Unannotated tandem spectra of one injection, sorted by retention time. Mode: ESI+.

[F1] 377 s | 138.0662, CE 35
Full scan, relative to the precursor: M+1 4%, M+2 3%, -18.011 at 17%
<pre>
'61.9266' '252'
'61.9462' '288'
'67.0393' '352'
'75.9713' '333'
'91.8630' '362'
'96.0449' '458'
'97.0765' '739'
'116.9986' '359'
'118.8376' '329'
'119.9295' '321'
'120.0810' '999'
'124.0393' '702'
'132.8721' '325'
</pre>

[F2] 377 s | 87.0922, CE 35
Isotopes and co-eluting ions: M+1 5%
<pre>
'54.9306' '229'
'58.0407' '186'
'70.0657' '370'
'72.0577' '227'
'87.0922' '999'
</pre>

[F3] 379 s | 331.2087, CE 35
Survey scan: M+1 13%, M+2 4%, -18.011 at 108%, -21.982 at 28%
<pre>
'59.0340' '15'
'90.9772' '22'
'94.0518' '17'
'108.1410' '17'
'144.9042' '17'
'146.1554' '18'
'152.1756' '19'
'188.0666' '19'
'238.0914' '18'
'248.2174' '20'
'248.2354' '23'
'299.1906' '18'
'311.3615' '20'
'311.3807' '24'
'324.0221' '19'
'331.2086' '999'
</pre>

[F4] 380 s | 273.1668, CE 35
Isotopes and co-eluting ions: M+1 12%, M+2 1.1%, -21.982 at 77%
<pre>
'273.1356' '7'
'273.1422' '5'
'273.1667' '999'
'273.1977' '6'
</pre>

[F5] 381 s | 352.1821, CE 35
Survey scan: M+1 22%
<pre>
'74.0971' '999'
'219.0567' '77'
'279.0929' '836'
</pre>

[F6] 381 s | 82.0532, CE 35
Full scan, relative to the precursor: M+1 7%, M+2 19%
<pre>
'54.0345' '718'
'55.0379' '999'
'82.0530' '604'
</pre>

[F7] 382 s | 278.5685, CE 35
<pre>
'201.0461' '210'
'219.0566' '999'
</pre>

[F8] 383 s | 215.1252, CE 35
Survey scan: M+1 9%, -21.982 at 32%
<pre>
'84.0813' '12'
'91.8626' '10'
'132.9299' '7'
'150.9400' '5'
'215.1252' '999'
</pre>

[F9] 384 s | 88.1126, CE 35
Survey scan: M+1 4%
<pre>
'53.0030' '14'
'56.0502' '11'
'58.0659' '14'
'60.0815' '23'
'70.0658' '48'
'88.1126' '999'
</pre>

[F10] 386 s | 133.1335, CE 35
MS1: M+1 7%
<pre>
'72.0814' '999'
'133.1335' '64'
</pre>

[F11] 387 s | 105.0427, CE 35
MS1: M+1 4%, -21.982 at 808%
<pre>
'54.9559' '78'
'55.0484' '76'
'62.0487' '86'
'62.0793' '66'
'64.0165' '999'
'66.0384' '75'
'81.0361' '96'
'89.0042' '76'
'91.8616' '230'
</pre>

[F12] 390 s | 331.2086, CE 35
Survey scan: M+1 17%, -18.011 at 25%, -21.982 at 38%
<pre>
'219.1739' '5'
'331.2084' '999'
</pre>

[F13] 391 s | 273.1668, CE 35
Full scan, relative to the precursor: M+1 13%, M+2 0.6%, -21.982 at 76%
<pre>
'273.1359' '8'
'273.1419' '5'
'273.1667' '999'
'273.1906' '5'
'273.1977' '7'
</pre>

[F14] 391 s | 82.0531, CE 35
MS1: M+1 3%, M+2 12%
<pre>
'55.0378' '999'
'79.0223' '908'
'82.0532' '972'
</pre>

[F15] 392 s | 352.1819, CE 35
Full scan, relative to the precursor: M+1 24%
<pre>
'74.0971' '999'
'201.0461' '56'
'219.0567' '238'
'279.0930' '624'
</pre>

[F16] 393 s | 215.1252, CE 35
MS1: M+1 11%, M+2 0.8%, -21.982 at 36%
<pre>
'66.0428' '7'
'81.0658' '7'
'84.0813' '11'
'91.8630' '12'
'109.0448' '6'
'110.0798' '8'
'121.8524' '6'
'127.1230' '7'
'131.0400' '7'
'150.9400' '9'
'215.1251' '999'
</pre>

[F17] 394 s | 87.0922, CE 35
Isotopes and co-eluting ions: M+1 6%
<pre>
'70.0658' '319'
'75.9184' '255'
'81.0695' '353'
'87.0921' '999'
</pre>

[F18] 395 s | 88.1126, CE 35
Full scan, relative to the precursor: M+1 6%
<pre>
'53.0029' '13'
'56.0502' '15'
'58.0658' '19'
'60.0815' '22'
'62.0467' '6'
'70.0658' '69'
'85.9987' '7'
'88.1126' '999'
</pre>

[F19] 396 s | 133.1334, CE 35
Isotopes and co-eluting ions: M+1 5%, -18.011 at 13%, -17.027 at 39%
<pre>
'72.0814' '999'
'133.1333' '68'
</pre>

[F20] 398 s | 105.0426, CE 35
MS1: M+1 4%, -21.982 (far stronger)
<pre>
'59.0433' '58'
'59.0692' '63'
'64.0165' '999'
'72.0816' '68'
'72.9698' '62'
'73.0847' '194'
'91.8623' '84'
</pre>

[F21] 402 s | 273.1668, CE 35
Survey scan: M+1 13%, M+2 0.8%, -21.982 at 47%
<pre>
'273.1360' '7'
'273.1422' '6'
'273.1668' '999'
'273.1978' '8'
</pre>

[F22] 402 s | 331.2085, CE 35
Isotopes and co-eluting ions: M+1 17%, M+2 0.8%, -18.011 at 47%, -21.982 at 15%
<pre>
'53.0223' '6'
'91.8625' '14'
'94.0159' '8'
'105.0616' '8'
'120.1270' '8'
'248.1322' '9'
'256.2089' '10'
'326.8460' '8'
'331.2086' '999'
</pre>

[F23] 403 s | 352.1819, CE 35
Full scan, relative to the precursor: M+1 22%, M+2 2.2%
<pre>
'54.9693' '33'
'74.0971' '999'
'84.0278' '34'
'136.9310' '38'
'177.8487' '40'
'219.0565' '102'
'233.9693' '36'
'248.2715' '41'
'265.3094' '42'
'279.0928' '594'
'323.3205' '38'
'324.1390' '39'
'326.7366' '38'
'349.7477' '36'
</pre>

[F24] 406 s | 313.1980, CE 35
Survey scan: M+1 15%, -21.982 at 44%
<pre>
'54.9636' '78'
'54.9915' '83'
'62.9439' '83'
'65.8851' '81'
'118.1129' '92'
'132.9653' '95'
'176.0934' '96'
'247.8021' '108'
'248.2338' '97'
'271.1516' '117'
'313.1980' '999'
</pre>

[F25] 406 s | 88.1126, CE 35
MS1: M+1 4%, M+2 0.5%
<pre>
'53.0030' '21'
'54.0780' '17'
'58.0659' '23'
'60.0815' '29'
'62.0398' '18'
'64.9223' '18'
'67.9526' '22'
'70.0658' '71'
'88.1125' '999'
</pre>

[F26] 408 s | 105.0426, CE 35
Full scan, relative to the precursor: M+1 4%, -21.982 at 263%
<pre>
'62.0535' '429'
'66.9633' '427'
'91.8636' '999'
'92.0969' '475'
'92.9941' '433'
</pre>

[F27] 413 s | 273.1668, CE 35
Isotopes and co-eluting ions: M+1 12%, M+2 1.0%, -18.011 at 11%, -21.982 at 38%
<pre>
'52.9790' '18'
'54.9587' '19'
'61.9008' '19'
'91.8635' '53'
'196.1106' '20'
'273.1667' '999'
</pre>

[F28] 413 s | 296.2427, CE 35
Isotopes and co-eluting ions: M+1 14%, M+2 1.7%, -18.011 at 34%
<pre>
'59.0498' '999'
'62.0475' '157'
'62.0541' '140'
'80.9872' '153'
'87.0447' '181'
'89.9295' '211'
'117.0910' '367'
'138.1132' '161'
'149.8953' '175'
'158.9211' '147'
'195.8631' '174'
'206.9889' '170'
</pre>

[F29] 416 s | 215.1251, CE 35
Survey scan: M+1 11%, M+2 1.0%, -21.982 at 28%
<pre>
'54.9465' '20'
'91.8636' '39'
'94.0483' '19'
'195.9575' '19'
'215.1251' '999'
</pre>

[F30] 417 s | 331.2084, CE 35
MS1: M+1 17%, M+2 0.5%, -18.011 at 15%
<pre>
'50.9076' '20'
'54.9598' '20'
'80.9580' '20'
'81.0225' '26'
'81.0441' '29'
'94.0455' '24'
'195.8522' '27'
'262.2865' '32'
'324.0116' '30'
'324.1830' '29'
'324.3586' '33'
'331.2083' '999'
</pre>

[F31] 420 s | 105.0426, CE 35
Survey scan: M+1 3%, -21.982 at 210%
<pre>
'64.0164' '999'
'72.0491' '208'
'73.0847' '409'
'74.0880' '334'
'81.0009' '223'
</pre>

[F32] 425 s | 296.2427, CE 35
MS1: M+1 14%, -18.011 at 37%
<pre>
'59.0499' '999'
'59.9492' '88'
'91.8616' '148'
'91.8640' '118'
'91.8719' '102'
'238.1695' '120'
'250.0578' '102'
'251.1849' '271'
</pre>

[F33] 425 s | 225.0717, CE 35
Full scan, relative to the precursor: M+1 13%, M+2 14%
<pre>
'61.8989' '79'
'75.0652' '72'
'101.0085' '172'
'119.0191' '907'
'137.0296' '95'
'142.0348' '999'
'160.0455' '150'
'161.0294' '379'
'165.0510' '536'
'179.0398' '471'
'184.0453' '291'
'202.0558' '275'
'209.2442' '105'
'225.0713' '199'
</pre>

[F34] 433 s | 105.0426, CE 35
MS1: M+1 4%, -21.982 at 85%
<pre>
'54.0242' '479'
'54.9801' '577'
'55.0387' '626'
'64.0164' '999'
</pre>

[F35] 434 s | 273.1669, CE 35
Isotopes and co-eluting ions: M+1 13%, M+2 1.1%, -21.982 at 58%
<pre>
'273.1361' '6'
'273.1667' '999'
'273.1978' '7'
</pre>

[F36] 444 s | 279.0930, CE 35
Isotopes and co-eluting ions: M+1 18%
<pre>
'53.0316' '25'
'62.0354' '29'
'62.9836' '25'
'67.0801' '26'
'70.0992' '27'
'71.0217' '33'
'91.8621' '74'
'105.0306' '33'
'135.8386' '29'
'144.0368' '30'
'146.9850' '33'
'158.9955' '30'
'201.0460' '71'
'219.0568' '302'
'256.0161' '45'
'258.7382' '31'
'279.0930' '999'
</pre>

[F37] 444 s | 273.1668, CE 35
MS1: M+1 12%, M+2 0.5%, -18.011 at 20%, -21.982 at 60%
<pre>
'54.9461' '18'
'55.0183' '22'
'61.9446' '18'
'158.9107' '20'
'161.7975' '22'
'170.0097' '19'
'197.1012' '19'
'265.8877' '20'
'273.1667' '999'
</pre>

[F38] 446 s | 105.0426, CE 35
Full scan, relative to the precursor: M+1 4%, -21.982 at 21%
<pre>
'51.4950' '268'
'54.6062' '277'
'59.3257' '292'
'61.8017' '334'
'62.0365' '337'
'62.0973' '270'
'66.3520' '272'
'67.1905' '373'
'68.3967' '286'
'70.5114' '291'
'70.7714' '309'
'70.8059' '269'
'71.4927' '248'
'71.5013' '256'
'71.7825' '273'
'87.6581' '999'
'91.2586' '333'
'91.8635' '321'
</pre>

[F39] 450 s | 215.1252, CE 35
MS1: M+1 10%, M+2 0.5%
<pre>
'56.9167' '146'
'91.8621' '180'
'195.9315' '190'
'196.0841' '172'
'215.1254' '999'
</pre>

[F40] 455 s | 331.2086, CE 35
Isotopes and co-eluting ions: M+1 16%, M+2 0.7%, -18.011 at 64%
<pre>
'51.0209' '49'
'65.9658' '53'
'91.8627' '176'
'93.9281' '70'
'153.0024' '63'
'157.9604' '57'
'165.0197' '62'
'165.8761' '75'
'196.1740' '59'
'248.2537' '74'
'274.8008' '68'
'303.7199' '73'
'322.9525' '77'
'331.2085' '999'
</pre>

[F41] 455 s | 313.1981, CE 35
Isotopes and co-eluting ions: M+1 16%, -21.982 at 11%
<pre>
'54.9744' '49'
'62.0645' '42'
'65.0564' '39'
'81.0416' '41'
'196.1324' '54'
'271.1517' '62'
'309.2164' '56'
'313.1979' '999'
</pre>

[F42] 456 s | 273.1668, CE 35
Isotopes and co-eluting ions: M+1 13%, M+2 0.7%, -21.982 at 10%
<pre>
'70.9466' '62'
'131.1730' '64'
'158.8890' '75'
'248.1549' '73'
'248.1720' '83'
'248.3116' '76'
'268.7520' '66'
'273.1666' '999'
</pre>

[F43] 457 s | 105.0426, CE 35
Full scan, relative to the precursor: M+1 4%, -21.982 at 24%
<pre>
'55.0187' '817'
'63.9693' '999'
'70.0740' '921'
</pre>

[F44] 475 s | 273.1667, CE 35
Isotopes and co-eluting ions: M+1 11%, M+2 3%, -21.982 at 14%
<pre>
'52.0011' '62'
'55.0659' '59'
'68.9951' '65'
'69.0446' '80'
'116.0281' '79'
'145.1171' '73'
'194.0108' '69'
'248.2582' '91'
'273.1668' '999'
</pre>

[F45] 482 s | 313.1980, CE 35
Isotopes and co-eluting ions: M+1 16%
<pre>
'54.9875' '51'
'76.0865' '53'
'91.8624' '73'
'110.1328' '55'
'158.8968' '63'
'271.1522' '64'
'313.1981' '999'
</pre>

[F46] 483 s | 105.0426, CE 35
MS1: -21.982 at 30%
<pre>
'53.3373' '381'
'54.9238' '415'
'54.9568' '381'
'58.3613' '385'
'60.2747' '370'
'61.8677' '389'
'67.2874' '356'
'68.6735' '375'
'70.5913' '388'
'81.0711' '382'
'87.6562' '999'
</pre>

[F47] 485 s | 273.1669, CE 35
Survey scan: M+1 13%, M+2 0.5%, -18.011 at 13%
<pre>
'159.1124' '35'
'179.8010' '33'
'209.1713' '34'
'217.1562' '37'
'273.1669' '999'
</pre>

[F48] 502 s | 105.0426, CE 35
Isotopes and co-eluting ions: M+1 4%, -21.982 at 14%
<pre>
'52.9135' '695'
'60.9793' '771'
'73.0511' '722'
'91.8624' '840'
'93.9919' '999'
</pre>

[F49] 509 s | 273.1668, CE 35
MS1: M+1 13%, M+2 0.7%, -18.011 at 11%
<pre>
'131.1574' '69'
'165.1669' '78'
'181.8323' '83'
'247.7298' '73'
'273.1667' '999'
</pre>

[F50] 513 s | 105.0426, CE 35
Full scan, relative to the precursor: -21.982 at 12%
<pre>
'52.4675' '239'
'56.4792' '354'
'62.0553' '399'
'62.8692' '298'
'63.2364' '264'
'63.8427' '269'
'64.8470' '266'
'70.6007' '340'
'70.6739' '301'
'70.7131' '282'
'76.5964' '280'
'85.2423' '313'
'87.6549' '999'
'87.6591' '420'
'96.5249' '296'
</pre>

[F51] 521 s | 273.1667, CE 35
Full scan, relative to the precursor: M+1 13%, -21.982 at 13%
<pre>
'62.0321' '13'
'76.9841' '13'
'91.8626' '36'
'110.8676' '14'
'147.0446' '14'
'159.1394' '20'
'166.0214' '14'
'183.1445' '18'
'185.9932' '13'
'217.1288' '17'
'247.8764' '16'
'273.1667' '999'
</pre>

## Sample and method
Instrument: Thermo Q Exactive Orbitrap
This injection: run type: blank
Project: Metabolomic analysis of Axon Regeneration in Xenopus laevis Retina
